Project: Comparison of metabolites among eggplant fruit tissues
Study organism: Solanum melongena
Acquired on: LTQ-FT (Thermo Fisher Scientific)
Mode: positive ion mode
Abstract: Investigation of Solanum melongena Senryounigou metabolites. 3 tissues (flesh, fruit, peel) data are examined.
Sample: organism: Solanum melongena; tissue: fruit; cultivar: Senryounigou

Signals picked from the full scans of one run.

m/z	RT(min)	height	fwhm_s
1038.484	54.17	1.1e3	41
1133.659	54.17	9.8e2	19
680.480	54.17	9.4e2	33
871.677	54.17	6.9e2	33
1141.708	54.17	6.4e2	97
752.525	54.17	4.8e2	22
1124.741	54.22	3.0e3	365
1124.785	54.22	1.4e3	38
1494.623	54.22	1.4e3	19
1123.472	54.22	1.0e3	106
189.015	54.22	7.8e2	33
699.595	54.22	6.7e2	27
694.496	54.26	1.9e3	63
764.538	54.26	1.8e3	58
561.788	54.26	5.7e2	44
569.853	54.26	5.2e2	21
1124.436	54.26	4.9e2	38
1126.712	54.30	8.0e2	47
236.184	54.35	2.7e3	30
885.584	54.35	8.3e2	30
1104.709	54.35	7.0e2	22
810.460	54.35	4.3e2	19
378.015	54.40	2.0e3	28
593.276	54.45	1.4e3	17
810.440	54.45	7.4e2	17
886.573	54.49	8.7e2	19
1118.551	54.54	6.5e2	36
378.051	54.58	8.0e2	25
714.518	54.63	2.1e3	39
376.019	54.63	1.6e3	28
376.050	54.63	8.1e2	33
1134.796	54.63	7.5e2	65
1119.697	54.68	2.9e3	39
378.030	54.68	1.6e3	47
872.654	54.68	9.0e2	22
1132.791	54.72	2.4e3	56
714.483	54.72	1.8e3	33
714.530	54.72	1.7e3	33
1146.755	54.72	1.5e3	45
376.009	54.72	7.9e2	14
